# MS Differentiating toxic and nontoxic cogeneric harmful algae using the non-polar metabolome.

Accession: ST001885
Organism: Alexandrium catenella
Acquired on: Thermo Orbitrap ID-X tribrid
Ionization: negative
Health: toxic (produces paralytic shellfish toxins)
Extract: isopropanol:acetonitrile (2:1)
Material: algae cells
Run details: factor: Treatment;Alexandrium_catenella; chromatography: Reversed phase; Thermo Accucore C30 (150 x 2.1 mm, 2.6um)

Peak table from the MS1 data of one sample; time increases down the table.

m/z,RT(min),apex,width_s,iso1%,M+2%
336.859,0.04,3.5e5,4,-,-
225.897,0.11,9.5e4,6,-,-
215.869,0.12,2.0e5,8,-,-
205.840,0.13,1.9e5,9,-,-
217.866,0.13,1.2e5,8,-,-
219.846,0.13,1.2e5,14,-,-
257.820,0.13,1.0e5,18,-,-
207.837,0.14,1.9e5,10,-,-
197.808,0.14,1.4e5,9,-,-
255.823,0.14,1.1e5,15,-,-
349.944,0.14,9.4e4,7,-,-
221.843,0.14,8.5e4,3,-,-
195.811,0.15,9.5e4,14,-,-
173.926,0.17,1.8e5,34,-,-
200.859,0.63,1.3e5,11,-,-
212.911,0.64,1.8e5,15,-,-
199.851,0.64,9.0e4,13,-,-
339.916,0.67,2.6e5,2,-,-
219.846,0.67,2.4e5,3,-,-
319.817,0.67,1.2e5,2,-,-
196.812,0.68,4.4e5,2,-,-
172.843,0.68,3.9e5,2,-,-
209.834,0.68,3.6e5,3,-,-
174.840,0.68,3.5e5,2,-,-
239.761,0.68,3.2e5,2,-,-
243.756,0.68,2.8e5,2,-,-
341.913,0.68,2.4e5,2,-,-
163.897,0.68,2.3e5,11,-,-
203.799,0.68,2.3e5,2,-,-
297.869,0.68,1.5e5,3,-,-
219.892,0.68,1.1e5,2,-,-
161.850,0.68,9.7e4,2,-,-
215.869,0.68,9.5e4,16,-,-
221.889,0.68,9.1e4,2,-,-
157.863,0.69,4.8e5,2,-,-
154.869,0.69,3.5e5,3,-,-
156.866,0.69,3.0e5,2,-,-
231.885,0.69,1.9e5,3,-,-
259.817,0.69,1.7e5,3,-,-
299.866,0.69,1.6e5,4,-,-
273.828,0.69,1.5e5,2,-,-
275.825,0.69,1.3e5,3,-,-
159.860,0.69,1.2e5,3,-,-
151.874,0.69,8.2e4,2,-,-
158.847,0.70,3.2e5,9,-,-
166.833,0.70,2.4e5,4,-,-
168.038,0.71,2.0e5,7,-,-
209.949,0.71,1.3e5,6,-,-
595.261,0.71,1.3e5,9,-,-
327.120,0.71,1.2e5,11,-,-
204.792,0.71,1.1e5,8,-,-
950.674,0.71,8.2e4,3,-,-
310.070,0.72,2.6e5,7,-,-
206.789,0.72,8.6e4,3,-,-
225.906,0.72,8.2e4,8,-,-
209.962,0.72,7.9e4,6,-,-
295.119,0.73,3.7e5,12,20,-
266.044,0.73,2.7e5,3,-,-
939.642,0.73,2.1e5,7,61,-
269.892,0.73,2.0e5,7,-,-
294.039,0.73,2.0e5,8,-,-
1187.505,0.73,2.0e5,8,67,-
585.232,0.73,1.2e5,7,-,-
167.937,0.73,1.1e5,6,-,-
243.957,0.73,1.1e5,6,-,-
342.943,0.73,1.1e5,7,-,-
351.104,0.73,1.0e5,7,-,-
196.911,0.73,9.4e4,8,-,-
454.927,0.74,2.6e5,8,-,-
388.876,0.74,2.0e5,4,-,-
328.062,0.74,1.7e5,9,-,-
208.906,0.74,1.6e5,6,-,-
455.928,0.74,1.5e5,3,-,-
436.867,0.74,1.5e5,5,39,46
163.002,0.74,1.3e5,8,-,-
483.861,0.74,1.3e5,6,-,-
294.075,0.74,1.1e5,3,-,-
403.089,0.74,1.1e5,5,-,-
233.928,0.74,1.1e5,6,-,-
290.957,0.74,9.8e4,5,-,-
474.036,0.74,9.6e4,8,-,-
152.973,0.74,9.5e4,5,-,-
1253.361,0.74,8.5e4,4,58,-
251.129,0.74,8.5e4,6,-,-
182.046,0.74,8.3e4,7,-,-
315.931,0.74,7.7e4,4,-,-
305.903,0.74,7.7e4,6,-,-
394.079,0.75,2.9e5,6,-,-
215.033,0.75,2.9e5,8,-,-
257.897,0.75,2.8e5,5,-,-
181.017,0.75,2.3e5,8,-,-
390.873,0.75,2.1e5,5,-,-
206.908,0.75,2.0e5,6,-,-
436.126,0.75,2.0e5,7,-,-
472.831,0.75,2.0e5,4,-,-
358.850,0.75,1.9e5,5,35,49
480.863,0.75,1.9e5,6,49,-
167.002,0.75,1.8e5,9,-,-
274.896,0.75,1.7e5,4,-,-
207.949,0.75,1.7e5,6,-,-
434.869,0.75,1.6e5,5,-,-
164.986,0.75,1.5e5,8,-,-
380.844,0.75,1.5e5,3,-,-
150.947,0.75,1.4e5,6,-,-
558.878,0.75,1.4e5,5,44,64
504.855,0.75,1.3e5,4,31,40
212.940,0.75,1.3e5,5,-,-
516.084,0.75,1.3e5,7,-,-
378.847,0.75,1.3e5,4,-,-
159.905,0.75,1.2e5,6,-,-
484.857,0.75,1.1e5,5,-,-
192.959,0.75,1.0e5,6,-,-
201.951,0.75,1.0e5,5,-,-
298.849,0.75,9.8e4,4,-,-
426.838,0.75,9.5e4,4,-,-
314.794,0.75,9.3e4,2,-,-
214.937,0.75,9.1e4,5,-,-
324.823,0.75,8.6e4,4,-,-
295.874,0.75,8.4e4,6,-,-
452.121,0.75,8.4e4,6,-,-
446.835,0.75,8.3e4,4,-,-
458.861,0.75,8.1e4,3,-,-
311.074,0.75,7.9e4,6,-,-
152.944,0.75,7.8e4,6,-,-
275.960,0.75,7.7e4,8,-,-
340.946,0.76,4.7e5,7,25,-
234.841,0.76,4.5e5,6,28,71
320.889,0.76,3.9e5,6,22,89
232.844,0.76,3.8e5,6,22,-
492.889,0.76,2.9e5,6,39,29
370.876,0.76,2.5e5,6,25,29
222.969,0.76,2.4e5,5,-,-
482.860,0.76,2.4e5,6,-,-
398.905,0.76,2.3e5,5,28,54
408.934,0.76,2.2e5,6,24,-
289.949,0.76,2.2e5,5,25,-
312.857,0.76,2.0e5,6,32,57
284.925,0.76,1.9e5,6,-,-
276.893,0.76,1.9e5,3,-,-
274.964,0.76,1.8e5,9,-,-
266.865,0.76,1.7e5,4,-,-
341.088,0.76,1.6e5,4,-,-
502.858,0.76,1.3e5,4,-,-
478.101,0.76,1.3e5,5,-,-
264.868,0.76,1.2e5,4,-,-
448.893,0.76,1.2e5,6,-,-
268.096,0.76,1.1e5,5,-,-
456.925,0.76,1.1e5,7,-,-
382.841,0.76,1.0e5,3,-,-
494.826,0.76,9.9e4,4,-,-
268.802,0.76,9.7e4,3,-,-
166.026,0.76,9.5e4,8,-,-
456.864,0.76,9.4e4,4,-,-
175.969,0.76,9.3e4,4,-,-
191.922,0.76,9.1e4,5,-,-
448.832,0.76,8.9e4,3,-,-
159.905,0.76,8.5e4,6,-,-
436.053,0.76,7.9e4,5,-,-
435.870,0.76,7.9e4,3,-,-
514.884,0.76,7.8e4,5,-,-
165.940,0.77,3.0e5,6,-,-
490.892,0.77,2.6e5,6,48,-
248.864,0.77,2.3e5,5,-,-
310.860,0.77,1.8e5,6,-,-
271.889,0.77,1.5e5,6,-,-
470.834,0.77,1.3e5,4,-,-
474.828,0.77,1.3e5,4,-,-
356.852,0.77,1.2e5,5,-,-
512.886,0.77,1.1e5,5,-,-
238.835,0.77,9.8e4,5,-,-
154.970,0.77,9.3e4,4,-,-
302.828,0.77,8.4e4,3,-,-
413.105,0.77,8.1e4,8,-,-
377.911,0.77,4.4e5,6,-,-
444.898,0.77,4.0e5,6,43,64
243.099,0.77,2.8e5,8,-,-
158.909,0.77,1.3e5,7,-,-
294.953,0.77,1.2e5,7,-,-
324.883,0.77,1.1e5,5,-,-
326.920,0.77,8.5e4,6,-,-
232.998,0.78,1.5e5,8,-,-
265.039,0.78,1.3e5,9,-,-
265.931,0.78,1.1e5,6,-,-
568.907,0.78,7.7e4,6,-,-
258.062,0.79,2.8e5,8,-,-
351.075,0.79,2.0e5,8,-,-
321.038,0.79,1.9e5,8,-,-
502.918,0.79,1.3e5,9,43,-
161.944,0.79,1.2e5,9,-,-
216.994,0.79,1.0e5,9,-,-
266.044,0.80,4.0e5,5,12,32
500.921,0.80,2.6e5,8,-,-
497.335,0.80,2.2e5,8,41,-
237.044,0.80,2.1e5,8,-,-
269.044,0.80,1.9e5,5,-,-
1197.534,0.80,1.7e5,6,47,-
226.997,0.80,1.2e5,6,-,-
276.954,0.80,1.0e5,12,-,-
209.944,0.80,9.8e4,6,-,-
279.064,0.80,9.5e4,7,-,-
